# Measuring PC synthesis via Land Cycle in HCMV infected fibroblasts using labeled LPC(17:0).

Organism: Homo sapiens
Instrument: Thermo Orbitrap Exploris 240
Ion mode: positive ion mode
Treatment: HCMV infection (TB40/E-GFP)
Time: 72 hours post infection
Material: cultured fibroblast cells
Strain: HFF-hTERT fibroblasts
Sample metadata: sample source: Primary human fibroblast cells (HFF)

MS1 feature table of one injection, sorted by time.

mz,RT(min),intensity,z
560.4186,6.72,4.1e5,-
1235.7986,6.72,4.0e5,1
737.5542,6.72,3.4e5,-
661.5350,6.72,1.3e5,-
700.4918,6.72,1.1e5,-
508.4199,6.73,3.2e5,-
825.5452,6.73,2.5e5,-
565.5189,6.73,1.8e5,-
464.2639,6.73,1.2e5,-
902.5149,6.73,1.1e5,-
281.0512,6.73,1.1e5,-
239.0585,6.73,9.7e4,-
676.4912,6.74,4.5e5,1
928.5908,6.74,4.5e5,1
721.5841,6.74,4.2e5,-
522.5968,6.74,3.2e5,-
883.6792,6.74,2.9e5,-
592.5142,6.74,2.8e5,-
638.6557,6.74,2.6e5,-
766.5594,6.74,2.5e5,-
1057.7358,6.74,2.4e5,-
609.5694,6.74,1.9e5,-
420.3189,6.74,1.1e5,-
752.5202,6.75,7.3e5,1
422.3395,6.75,6.2e5,-
404.3291,6.75,4.8e5,-
553.3898,6.75,4.6e5,1
755.5414,6.75,4.2e5,-
506.4331,6.75,4.0e5,-
618.5126,6.75,2.8e5,-
605.5414,6.75,2.6e5,-
964.6841,6.75,2.6e5,1
406.3261,6.75,2.0e5,-
1258.7897,6.75,1.9e5,-
844.5090,6.75,1.8e5,-
810.5285,6.75,1.3e5,-
377.2153,6.75,1.2e5,-
931.5270,6.77,4.4e5,1
664.5272,6.77,4.3e5,1
612.5921,6.77,4.3e5,1
909.6218,6.77,3.6e5,1
988.6848,6.77,3.1e5,-
1464.8954,6.77,2.8e5,1
808.5106,6.77,2.2e5,-
450.3582,6.77,1.4e5,-
876.6401,6.78,6.4e5,1
885.6216,6.78,5.6e5,-
479.3195,6.78,1.5e5,-
793.5440,6.79,6.3e5,1
779.5598,6.79,3.9e5,-
608.5659,6.79,2.6e5,-
557.4523,6.79,1.9e5,-
398.3630,6.79,1.9e5,-
513.4148,6.79,1.7e5,-
656.5464,6.79,1.5e5,-
787.5272,6.80,3.7e5,-
794.5914,6.80,2.4e5,-
740.5201,6.81,9.7e5,1
1052.7093,6.81,7.8e5,1
774.5286,6.81,7.1e5,1
804.5535,6.81,4.5e5,1
536.4000,6.81,4.4e5,-
1074.6912,6.81,3.5e5,1
798.5898,6.81,2.9e5,-
612.1820,6.81,2.6e5,-
832.2407,6.81,2.2e5,-
803.5610,6.81,2.1e5,-
833.2417,6.81,2.0e5,1
801.6925,6.82,1.1e6,1
776.5801,6.82,9.8e5,1
919.5284,6.82,6.6e5,1
520.5087,6.82,6.6e5,1
792.5528,6.82,6.3e5,-
781.6118,6.82,4.8e5,1
341.2687,6.82,3.4e5,-
538.5190,6.82,2.9e5,-
624.2360,6.82,2.8e5,-
765.5428,6.82,2.7e5,-
808.5701,6.82,2.4e5,-
359.2047,6.82,1.8e5,-
805.6119,6.82,1.5e5,-
897.6221,6.83,1.1e6,1
596.5656,6.83,7.1e5,1
878.5765,6.83,6.0e5,-
620.5659,6.83,5.0e5,-
953.6888,6.83,3.1e5,-
648.5228,6.83,2.1e5,-
873.6221,6.84,1.1e6,1
856.5959,6.84,5.8e5,1
902.5782,6.84,5.4e5,1
976.6840,6.84,4.9e5,1
715.5105,6.84,2.3e5,-
920.6137,6.84,2.2e5,-
733.5847,6.84,1.8e5,-
636.4958,6.84,1.8e5,-
913.5146,6.84,1.7e5,-
526.3160,6.84,1.2e5,-
600.5199,6.85,1.2e6,-
572.4883,6.85,6.8e5,1
785.5845,6.85,6.1e5,1
1261.8147,6.85,5.9e5,1
895.5286,6.85,4.0e5,1
935.5615,6.85,1.8e5,-
930.6069,6.86,5.0e5,1
952.6842,6.86,3.5e5,-
1452.8936,6.86,2.9e5,1
447.3467,6.86,2.6e5,-
824.5422,6.86,2.1e5,-
813.5998,6.86,1.8e5,-
1474.8732,6.86,1.6e5,1
923.5615,6.87,3.0e5,-
254.2841,6.87,2.5e5,-
1469.9222,6.87,1.7e5,-
918.6066,6.88,6.8e5,-
738.5070,6.88,4.0e5,1
806.4907,6.88,3.2e5,-
1283.7981,6.88,2.6e5,1
641.5501,6.88,2.0e5,-
802.5379,6.88,1.3e5,-
714.5066,6.89,4.1e5,-
924.5649,6.89,3.1e5,-
1223.7993,6.89,2.1e5,-
687.2016,6.89,1.9e5,-
813.5460,6.89,1.8e5,-
485.2725,6.89,1.5e5,-
699.2566,6.89,1.4e5,-
784.5096,6.90,1.2e6,1
811.5250,6.90,3.6e5,-
766.5955,6.90,3.2e5,-
724.4890,6.91,5.6e5,1
919.6109,6.91,4.9e5,-
651.5664,6.91,3.5e5,1
691.5473,6.91,2.6e5,-
796.5103,6.91,2.5e5,-
489.2245,6.91,1.7e5,-
808.5075,6.91,1.5e5,-
516.4255,6.91,1.3e5,-
856.5448,6.91,1.0e5,-
773.5854,6.92,1.3e6,-
415.2950,6.92,5.3e5,1
810.5259,6.92,3.8e5,-
791.5470,6.92,2.7e5,-
502.3526,6.92,2.3e5,-
452.3860,6.92,1.6e5,-
727.5102,6.92,9.9e4,-
494.4332,6.93,7.4e5,1
392.3290,6.93,6.0e5,1
410.3395,6.93,5.7e5,1
510.4880,6.93,4.9e5,1
900.6397,6.93,4.6e5,1
1271.7978,6.93,3.3e5,1
423.3810,6.93,2.3e5,-
832.2405,6.93,2.1e5,-
431.2684,6.93,1.3e5,-
1249.8144,6.94,6.9e5,1
668.6186,6.94,6.7e5,1
878.6559,6.94,5.7e5,1
579.5345,6.94,3.4e5,1
921.5424,6.94,2.9e5,1
839.5593,6.94,2.8e5,-
532.4696,6.94,2.4e5,1
401.3989,6.94,9.8e4,-
693.6135,6.95,5.0e5,-
856.5915,6.95,4.9e5,-
861.5462,6.95,3.1e5,-
785.6096,6.95,2.2e5,-
735.5990,6.95,1.7e5,-
917.5963,6.95,1.7e5,-
1054.7251,6.96,6.5e5,1
1076.7068,6.96,5.0e5,1
780.5761,6.96,4.4e5,-
834.5236,6.96,4.3e5,-
802.5956,6.96,1.9e5,-
752.5944,6.97,9.1e5,-
878.5829,6.97,6.0e5,-
778.5350,6.97,4.9e5,1
759.2225,6.97,4.7e5,-
607.4331,6.97,3.8e5,-
777.5242,6.97,3.7e5,-
441.2247,6.97,3.1e5,-
520.3629,6.97,2.8e5,-
569.4775,6.97,2.4e5,-
990.7006,6.97,1.8e5,-
437.2726,6.97,1.8e5,-
702.5874,6.98,6.6e5,-
712.4884,6.98,5.3e5,1
694.6178,6.98,2.3e5,-
625.2364,6.98,1.9e5,-
899.5620,6.99,1.1e6,1
385.3465,6.99,6.3e5,1
899.6371,6.99,5.0e5,-
427.4143,6.99,2.9e5,-
761.2203,6.99,2.8e5,-
444.4410,6.99,2.7e5,-
621.4064,6.99,2.2e5,-
628.5507,7.00,1.2e6,-
642.5669,7.00,9.4e5,-
823.6009,7.00,8.9e5,1
877.5804,7.00,8.4e5,-
822.5248,7.00,5.7e5,1
